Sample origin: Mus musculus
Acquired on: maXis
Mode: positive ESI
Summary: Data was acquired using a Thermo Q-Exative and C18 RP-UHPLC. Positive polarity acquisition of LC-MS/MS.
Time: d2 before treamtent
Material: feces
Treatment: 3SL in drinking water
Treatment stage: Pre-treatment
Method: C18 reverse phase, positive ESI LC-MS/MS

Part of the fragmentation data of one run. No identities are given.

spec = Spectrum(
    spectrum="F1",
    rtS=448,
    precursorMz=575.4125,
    productMz=[575.4121, 540.8415, 540.3593, 297.2390, 547.8577, 389.4019, 561.3770, 301.1429, 247.0876, 573.3402, 418.7364, 170.0903, 95.0829, 193.1182, 413.2141, 393.2874, 117.0938, 317.1503],
    height=[100, 4, 4, 3, 2, 2, 2, 2, 2, 2, 2, 2, 2, 2, 2, 2, 2, 2]
)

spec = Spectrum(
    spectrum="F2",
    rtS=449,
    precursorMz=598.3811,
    productMz=[598.3797, 569.3763, 569.8775, 587.7216, 301.1396, 562.3574, 596.4675, 413.1294, 361.1873, 108.0842, 333.2436, 345.2331, 477.2686, 538.6683, 58.0838, 273.1115, 403.3610, 233.9321],
    height=[100, 8, 7, 5, 4, 4, 4, 4, 4, 4, 4, 4, 4, 3, 3, 3, 3, 3]
)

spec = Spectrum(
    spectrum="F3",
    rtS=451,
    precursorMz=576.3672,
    productMz=[576.3665, 301.1442, 317.1569, 547.3620, 547.8670, 375.1971, 574.4175, 115.0762, 293.2201, 297.2336, 289.1257, 121.1009, 404.6636, 573.4189, 86.0961, 333.2400, 376.0434, 476.1791],
    height=[100, 9, 7, 7, 7, 7, 5, 4, 4, 4, 4, 4, 4, 4, 4, 4, 4, 4]
)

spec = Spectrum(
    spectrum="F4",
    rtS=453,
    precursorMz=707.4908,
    productMz=[707.4912, 131.0772, 104.0813, 246.0807, 468.3034, 473.8305, 504.8203, 536.3450, 103.0738, 440.3029, 542.7034, 529.1732, 500.3235, 577.0422, 634.4875, 433.2235, 188.1201, 231.0977],
    height=[100, 13, 8, 8, 8, 7, 7, 7, 7, 7, 7, 7, 6, 6, 6, 6, 6, 6]
)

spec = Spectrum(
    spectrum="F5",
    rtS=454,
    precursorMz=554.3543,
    productMz=[554.3542, 525.3474, 525.8488, 551.3533, 182.7950, 349.6980, 278.1941, 301.1381, 549.5602, 113.0971, 309.2346, 310.1862, 484.3690, 518.8369, 83.0557, 360.2110, 331.2104, 117.0830],
    height=[100, 8, 7, 4, 4, 4, 4, 4, 4, 4, 4, 4, 4, 4, 4, 4, 4, 4]
)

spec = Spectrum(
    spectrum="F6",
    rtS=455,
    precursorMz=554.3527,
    productMz=[554.3534, 525.3491, 525.8457, 495.3510, 526.3558, 84.9580, 117.0912, 120.0857, 121.0680, 281.1664, 295.1977, 505.3078, 111.0368, 233.1877, 498.6563, 516.4913, 148.9700, 304.8978],
    height=[100, 13, 7, 6, 5, 5, 5, 5, 5, 4, 4, 4, 4, 4, 4, 4, 4, 4]
)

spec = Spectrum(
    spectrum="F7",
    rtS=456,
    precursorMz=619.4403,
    productMz=[619.4412, 540.0046, 477.9857, 455.9849, 247.2065, 351.9556, 109.1014, 373.9572, 391.9756, 333.2424, 475.9951, 558.0130, 393.9721, 274.9297, 413.9865, 228.8908, 617.3722, 476.0531],
    height=[100, 20, 17, 15, 14, 12, 11, 10, 10, 9, 9, 8, 8, 8, 8, 8, 8, 8]
)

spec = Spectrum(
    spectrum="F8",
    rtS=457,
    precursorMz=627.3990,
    productMz=[627.4003, 591.3842, 591.8931, 598.4007, 361.1915, 142.1113, 357.2450, 591.9701, 117.0909, 290.9978, 312.2801, 98.0976, 303.1611, 99.0806, 414.1926, 607.4609, 625.2924, 259.0840],
    height=[100, 31, 22, 17, 11, 10, 9, 9, 9, 8, 8, 8, 8, 8, 8, 8, 8, 8]
)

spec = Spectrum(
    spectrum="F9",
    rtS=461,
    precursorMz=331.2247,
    productMz=[331.2217, 303.1845, 317.1750, 258.8726, 207.2067, 150.0735, 149.0184, 169.0547, 146.9958, 267.1874, 95.0829, 147.0134, 180.1064, 285.1704, 149.0857, 251.1806, 329.1557, 200.0273],
    height=[100, 23, 21, 14, 13, 13, 13, 12, 12, 12, 12, 12, 12, 12, 12, 12, 12, 11]
)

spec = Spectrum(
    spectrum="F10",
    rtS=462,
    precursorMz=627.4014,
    productMz=[627.4010, 598.4064, 108.0841, 301.1389, 625.4121, 175.1327, 598.9075, 87.0498, 624.0422, 137.1066, 324.2004, 623.3919, 293.1346, 331.2216, 560.3500, 625.3218, 419.2142, 278.2239],
    height=[100, 10, 6, 5, 4, 4, 3, 3, 3, 3, 3, 3, 3, 3, 3, 3, 3, 3]
)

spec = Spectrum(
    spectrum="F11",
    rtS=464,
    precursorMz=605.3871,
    productMz=[605.3859, 576.3766, 331.2234, 576.8831, 175.1289, 277.2099, 317.1520, 603.4097, 547.3503, 99.0778, 433.2419, 371.2526, 432.2593, 290.8956, 491.2886, 446.9724, 256.0144, 176.1371],
    height=[100, 8, 7, 6, 3, 3, 3, 3, 3, 3, 3, 2, 2, 2, 2, 2, 2, 2]
)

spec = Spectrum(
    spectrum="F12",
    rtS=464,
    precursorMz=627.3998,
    productMz=[627.3981, 301.1402, 331.2254, 598.9056, 348.2864, 303.1439, 591.8842, 115.0781, 317.1818, 625.3970, 621.5786, 378.3127, 593.4356, 175.1335, 149.0990, 239.0984, 177.8032, 303.6939],
    height=[100, 6, 5, 5, 5, 4, 4, 4, 4, 4, 3, 3, 3, 3, 3, 3, 3, 3]
)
